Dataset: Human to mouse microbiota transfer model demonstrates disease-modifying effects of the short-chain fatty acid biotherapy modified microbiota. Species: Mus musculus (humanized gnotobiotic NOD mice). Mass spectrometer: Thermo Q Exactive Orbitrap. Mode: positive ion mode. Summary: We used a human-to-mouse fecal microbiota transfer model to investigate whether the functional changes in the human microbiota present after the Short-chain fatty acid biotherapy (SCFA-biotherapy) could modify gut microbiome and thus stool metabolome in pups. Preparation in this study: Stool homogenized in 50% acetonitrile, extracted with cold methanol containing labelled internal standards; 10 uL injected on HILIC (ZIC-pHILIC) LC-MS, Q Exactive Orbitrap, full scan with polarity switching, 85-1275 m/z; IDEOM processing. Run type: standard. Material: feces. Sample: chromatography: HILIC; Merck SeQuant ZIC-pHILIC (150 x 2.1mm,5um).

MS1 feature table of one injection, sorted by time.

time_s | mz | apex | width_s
401 | 102.0551 | 4.1e5 | 16
401 | 413.7910 | 2.6e5 | 11
401 | 344.1885 | 2.3e5 | 7
401 | 220.0835 | 2.3e5 | 6
402 | 158.0336 | 2.8e5 | 9
402 | 338.1463 | 2.2e5 | 10
402 | 250.0514 | 1.2e5 | 4
403 | 208.0974 | 2.9e5 | 26
403 | 125.0712 | 1.8e5 | 5
403 | 392.2877 | 1.7e5 | 9
403 | 100.1122 | 1.7e5 | 7
403 | 348.7739 | 1.6e5 | 8
403 | 190.0504 | 1.5e5 | 6
403 | 246.1339 | 1.4e5 | 6
404 | 277.1818 | 5.5e5 | 8
404 | 159.1129 | 3.1e5 | 17
404 | 294.2080 | 1.7e5 | 5
404 | 132.9651 | 1.1e5 | 7
405 | 117.0913 | 4.1e5 | 13
405 | 209.1652 | 2.2e5 | 19
405 | 252.9285 | 1.8e5 | 7
406 | 193.1424 | 1.9e5 | 11
407 | 201.0697 | 5.7e5 | 7
407 | 224.0769 | 3.4e5 | 12
407 | 134.9788 | 3.4e5 | 7
407 | 107.9670 | 2.2e5 | 18
407 | 99.0805 | 1.8e5 | 8
408 | 155.0819 | 4.6e5 | 118
408 | 207.1597 | 3.0e5 | 91
408 | 179.0901 | 2.7e5 | 26
408 | 253.9238 | 2.3e5 | 17
408 | 92.0424 | 1.7e5 | 16
409 | 128.9490 | 2.8e5 | 8
409 | 176.0058 | 2.5e5 | 9
409 | 124.0432 | 2.5e5 | 13
409 | 679.5724 | 2.5e5 | 12
409 | 130.9669 | 2.3e5 | 37
410 | 351.7521 | 3.6e5 | 19
410 | 305.3037 | 2.8e5 | 47
410 | 244.1907 | 1.7e5 | 12
410 | 172.0973 | 1.6e5 | 16
411 | 186.1244 | 2.8e5 | 10
411 | 100.1119 | 2.4e5 | 7
411 | 472.3768 | 2.0e5 | 34
412 | 331.2545 | 5.8e5 | 100
412 | 413.2890 | 4.2e5 | 25
412 | 679.4522 | 2.8e5 | 9
412 | 103.9556 | 2.1e5 | 49
413 | 178.1344 | 5.9e5 | 76
413 | 165.1027 | 2.2e5 | 12
413 | 103.0543 | 1.7e5 | 22
414 | 372.2500 | 2.0e5 | 63
414 | 252.1444 | 2.0e5 | 11
414 | 121.0510 | 1.9e5 | 11
414 | 214.1079 | 1.9e5 | 8
414 | 362.0230 | 1.3e5 | 12
415 | 340.2168 | 3.7e5 | 219
415 | 235.1186 | 2.8e5 | 13
415 | 155.1183 | 2.1e5 | 12
415 | 365.2077 | 1.7e5 | 12
415 | 286.0747 | 3.8e5 | 15
415 | 234.1340 | 2.5e5 | 62
415 | 343.1549 | 1.9e5 | 8
415 | 290.8849 | 1.6e5 | 70
416 | 131.1181 | 3.8e5 | 35
416 | 89.0598 | 3.5e5 | 11
416 | 129.0523 | 2.1e5 | 9
416 | 226.9048 | 1.4e5 | 12
417 | 380.9010 | 3.2e5 | 83
417 | 234.1855 | 1.7e5 | 13
418 | 123.0891 | 4.1e5 | 9
418 | 340.3030 | 2.8e5 | 96
418 | 173.0811 | 1.6e5 | 52
418 | 702.4973 | 1.5e5 | 12
418 | 107.9669 | 1.5e5 | 7
418 | 227.1993 | 1.4e5 | 47
418 | 180.1025 | 1.1e5 | 36
418 | 169.0864 | 9.4e4 | 32
419 | 171.1022 | 5.1e5 | 21
419 | 346.1451 | 1.1e5 | 20
419 | 211.0952 | 1.1e5 | 12
419 | 239.1498 | 9.7e4 | 10
420 | 144.1386 | 2.4e5 | 83
420 | 142.1230 | 1.8e5 | 20
420 | 125.0962 | 1.1e5 | 13
421 | 174.1494 | 1.2e5 | 11
422 | 369.1337 | 2.5e5 | 10
422 | 340.2263 | 2.3e5 | 36
422 | 209.1038 | 2.1e5 | 5
422 | 127.0868 | 1.8e5 | 7
422 | 128.0820 | 1.7e5 | 10
422 | 453.2783 | 1.7e5 | 37
422 | 287.0556 | 1.5e5 | 13
422 | 138.1027 | 1.4e5 | 11
422 | 179.1066 | 1.3e5 | 8
422 | 152.1073 | 1.3e5 | 10
422 | 312.8927 | 1.1e5 | 19
422 | 226.1080 | 9.4e4 | 9
422 | 332.1868 | 9.2e4 | 21
422 | 153.0661 | 9.2e4 | 7
